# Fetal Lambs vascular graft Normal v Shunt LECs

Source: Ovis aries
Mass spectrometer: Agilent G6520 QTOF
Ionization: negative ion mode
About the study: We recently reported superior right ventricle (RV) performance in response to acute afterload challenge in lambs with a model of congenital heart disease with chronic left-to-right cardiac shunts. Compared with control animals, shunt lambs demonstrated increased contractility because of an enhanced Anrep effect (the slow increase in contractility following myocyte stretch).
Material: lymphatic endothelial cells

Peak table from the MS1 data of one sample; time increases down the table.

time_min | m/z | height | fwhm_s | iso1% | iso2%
22.40 | 218.923 | 9.9e2 | 7 | - | -
22.40 | 455.835 | 9.7e2 | 48 | - | -
22.40 | 552.824 | 9.5e2 | 16 | - | -
22.44 | 223.020 | 1.4e3 | 18 | - | -
22.44 | 300.994 | 9.4e2 | 11 | - | -
22.44 | 416.874 | 8.5e2 | 7 | - | -
22.44 | 256.238 | 8.1e2 | 7 | - | -
22.45 | 256.896 | 1.3e3 | 9 | - | -
22.45 | 186.972 | 1.2e3 | 14 | - | -
22.45 | 457.830 | 1.2e3 | 59 | - | -
22.45 | 259.920 | 8.9e2 | 24 | - | -
22.47 | 458.828 | 9.2e2 | 22 | - | -
22.47 | 158.920 | 8.0e2 | 59 | - | -
22.50 | 209.003 | 9.3e2 | 15 | - | -
22.50 | 443.259 | 8.2e2 | 8 | - | -
22.52 | 338.893 | 1.4e3 | 6 | - | -
22.52 | 248.969 | 1.1e3 | 25 | - | -
22.52 | 439.871 | 9.3e2 | 15 | - | -
22.54 | 264.033 | 9.0e2 | 16 | - | -
22.54 | 115.076 | 8.7e2 | 111 | - | -
22.55 | 196.883 | 1.3e3 | 15 | - | -
22.57 | 286.909 | 9.6e2 | 22 | - | -
22.62 | 193.026 | 1.6e3 | 17 | - | -
22.62 | 252.910 | 1.3e3 | 16 | - | -
22.65 | 300.991 | 9.5e2 | 7 | - | -
22.65 | 280.939 | 8.6e2 | 8 | - | -
22.67 | 198.958 | 1.0e3 | 10 | - | -
22.67 | 434.875 | 8.8e2 | 8 | - | -
22.69 | 223.022 | 1.4e3 | 56 | - | -
22.69 | 422.847 | 9.1e2 | 32 | - | -
22.70 | 358.881 | 1.3e3 | 7 | - | -
22.70 | 251.016 | 1.0e3 | 28 | - | -
22.70 | 264.034 | 9.6e2 | 6 | - | -
22.74 | 192.883 | 1.6e3 | 10 | - | -
22.74 | 201.024 | 1.3e3 | 31 | - | -
22.75 | 410.855 | 1.5e3 | 75 | - | -
22.75 | 276.946 | 1.4e3 | 19 | - | -
22.75 | 291.198 | 8.3e2 | 48 | - | -
22.77 | 416.873 | 8.5e2 | 8 | - | -
22.77 | 477.834 | 8.4e2 | 15 | - | -
22.79 | 457.832 | 1.2e3 | 16 | - | -
22.79 | 252.907 | 1.2e3 | 9 | - | -
22.79 | 396.217 | 1.0e3 | 86 | - | -
22.79 | 312.895 | 9.6e2 | 53 | - | -
22.79 | 439.871 | 8.7e2 | 22 | - | -
22.80 | 205.016 | 9.9e2 | 23 | - | -
22.80 | 209.006 | 9.8e2 | 40 | - | -
22.80 | 455.830 | 8.1e2 | 5 | - | -
22.82 | 408.861 | 1.6e3 | 241 | - | -
22.82 | 176.976 | 9.2e2 | 15 | - | -
22.82 | 354.853 | 8.0e2 | 20 | - | -
22.82 | 406.866 | 7.9e2 | 14 | - | -
22.84 | 278.943 | 1.4e3 | 154 | - | -
22.84 | 191.004 | 1.0e3 | 17 | - | -
22.84 | 318.893 | 9.0e2 | 13 | - | -
22.84 | 350.842 | 8.7e2 | 16 | - | -
22.85 | 536.806 | 1.3e3 | 113 | - | -
22.85 | 500.847 | 1.3e3 | 23 | - | -
22.85 | 445.186 | 9.1e2 | 13 | - | -
22.85 | 214.912 | 8.3e2 | 18 | - | -
22.87 | 186.972 | 1.4e3 | 16 | - | -
22.87 | 256.899 | 1.2e3 | 36 | - | -
22.87 | 413.855 | 8.9e2 | 12 | - | -
22.89 | 498.876 | 9.2e2 | 15 | - | -
22.89 | 264.027 | 8.0e2 | 13 | - | -
22.90 | 445.254 | 8.0e2 | 11 | - | -
22.90 | 305.218 | 7.8e2 | 10 | - | -
22.92 | 577.817 | 9.9e2 | 55 | - | -
22.92 | 253.025 | 9.6e2 | 8 | - | -
22.95 | 251.017 | 1.0e3 | 42 | - | -
22.95 | 325.184 | 8.9e2 | 40 | - | -
22.97 | 193.028 | 1.5e3 | 14 | - | -
22.97 | 252.910 | 1.1e3 | 9 | - | -
22.97 | 422.849 | 9.5e2 | 7 | - | -
22.99 | 691.974 | 1.2e3 | 134 | - | -
22.99 | 442.855 | 9.7e2 | 35 | - | -
22.99 | 198.959 | 9.1e2 | 21 | - | -
23.00 | 318.892 | 1.2e3 | 8 | - | -
23.00 | 138.939 | 1.1e3 | 42 | - | -
23.00 | 233.041 | 1.1e3 | 21 | - | -
23.00 | 462.897 | 8.0e2 | 14 | - | -
23.02 | 443.253 | 9.1e2 | 22 | - | -
23.04 | 300.993 | 1.1e3 | 25 | - | -
23.04 | 116.072 | 8.7e2 | 69 | - | -
23.05 | 168.836 | 9.4e2 | 26 | - | -
23.07 | 406.860 | 9.7e2 | 19 | - | -
23.10 | 176.929 | 1.4e3 | 76 | - | -
23.12 | 410.852 | 1.4e3 | 27 | - | -
23.12 | 458.829 | 1.1e3 | 50 | - | -
23.12 | 311.167 | 7.8e2 | 8 | - | -
23.14 | 358.876 | 1.6e3 | 72 | - | -
23.14 | 201.026 | 1.2e3 | 34 | - | -
23.14 | 256.235 | 1.1e3 | 71 | - | -
23.14 | 218.924 | 1.0e3 | 37 | - | -
23.14 | 264.036 | 9.5e2 | 10 | - | -
23.14 | 233.038 | 8.8e2 | 12 | - | -
23.15 | 222.027 | 1.1e3 | 74 | - | -
23.15 | 197.039 | 9.0e2 | 38 | - | -
23.17 | 193.031 | 1.5e3 | 14 | - | -
23.17 | 519.845 | 8.8e2 | 81 | - | -
